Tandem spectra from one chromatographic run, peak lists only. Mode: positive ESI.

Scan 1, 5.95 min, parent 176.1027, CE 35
above 20% of base peak | 159.0626

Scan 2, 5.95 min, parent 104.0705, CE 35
above 20% of base peak | 86.1197; 87.0987

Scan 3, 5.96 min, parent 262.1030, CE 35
above 20% of base peak | 133.0857
5-20% | 87.1052

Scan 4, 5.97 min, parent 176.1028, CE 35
above 20% of base peak | 159.0524

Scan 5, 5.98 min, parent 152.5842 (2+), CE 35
above 20% of base peak | 129.7113; 144.1049
5-20% | 175.1608

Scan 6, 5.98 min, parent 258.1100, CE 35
above 20% of base peak | 184.1144; 198.9899; 216.9539; 240.1143
5-20% | 104.9701; 155.1258; 212.1024; 223.1580; 235.0465; 241.1507

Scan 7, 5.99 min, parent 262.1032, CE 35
above 20% of base peak | 133.1078
5-20% | 87.1092

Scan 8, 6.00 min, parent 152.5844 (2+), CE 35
above 20% of base peak | 129.6772; 144.1120
5-20% | 175.1309

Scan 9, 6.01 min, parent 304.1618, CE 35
above 20% of base peak | 175.1465; 268.1692; 286.2218
below 5% | 287.1771

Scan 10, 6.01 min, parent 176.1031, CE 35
above 20% of base peak | 159.0726

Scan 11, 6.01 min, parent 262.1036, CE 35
above 20% of base peak | 133.0968
5-20% | 87.1243

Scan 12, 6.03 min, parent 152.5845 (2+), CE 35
above 20% of base peak | 129.7485; 144.1538
5-20% | 175.1449

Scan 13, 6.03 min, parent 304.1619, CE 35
above 20% of base peak | 175.1364; 268.1862; 286.1897

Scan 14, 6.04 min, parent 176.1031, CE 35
above 20% of base peak | 159.0702

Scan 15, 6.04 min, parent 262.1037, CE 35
above 20% of base peak | 133.1163
below 5% | 245.1495

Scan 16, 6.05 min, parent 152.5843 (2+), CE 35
above 20% of base peak | 129.7586; 144.1794
5-20% | 175.1239

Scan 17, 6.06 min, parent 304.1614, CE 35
above 20% of base peak | 175.1643; 268.1268; 286.1925

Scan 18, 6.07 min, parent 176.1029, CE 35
above 20% of base peak | 159.1550
5-20% | 158.3043

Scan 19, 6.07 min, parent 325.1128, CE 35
above 20% of base peak | 127.0514; 145.0667; 162.9661; 270.8731; 288.8624
5-20% | 97.1034; 109.0815; 252.9185; 288.0196; 307.1716

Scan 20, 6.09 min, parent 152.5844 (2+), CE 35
above 20% of base peak | 129.7364; 144.2118
5-20% | 175.2100

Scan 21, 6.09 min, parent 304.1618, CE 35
above 20% of base peak | 175.1946; 268.1788; 286.1401

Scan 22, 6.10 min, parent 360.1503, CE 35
above 20% of base peak | 324.8435
5-20% | 342.2018
below 5% | 162.9606

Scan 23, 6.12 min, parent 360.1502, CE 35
above 20% of base peak | 324.8253
5-20% | 342.0397

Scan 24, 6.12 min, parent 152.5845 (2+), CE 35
above 20% of base peak | 129.7035; 144.1969
5-20% | 175.1368

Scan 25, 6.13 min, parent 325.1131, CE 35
above 20% of base peak | 145.0689; 162.9418; 270.9843; 288.9310
5-20% | 97.1119; 109.0851; 127.0595; 288.1221; 306.9634
below 5% | 253.1196

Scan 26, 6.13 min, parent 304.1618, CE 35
above 20% of base peak | 175.1127; 268.2471; 286.1826

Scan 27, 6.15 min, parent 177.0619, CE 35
above 20% of base peak | 134.0381
5-20% | 159.1021

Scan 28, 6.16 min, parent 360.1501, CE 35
above 20% of base peak | 324.8478
5-20% | 342.1148
below 5% | 163.1581

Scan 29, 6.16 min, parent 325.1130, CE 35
above 20% of base peak | 127.1252; 144.9809; 163.1049; 271.0630; 288.8778
5-20% | 97.1259; 109.0953; 252.8247; 288.2090; 307.1248

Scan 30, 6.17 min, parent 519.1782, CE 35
above 20% of base peak | 177.0435

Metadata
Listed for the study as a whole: Physcomitrium patens, blank sample
Acquired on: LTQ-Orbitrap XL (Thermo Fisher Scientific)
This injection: tissue: gametophore; organism: Physcomitrium patens; treatment: 18O treatment; strain: Gransden
Study: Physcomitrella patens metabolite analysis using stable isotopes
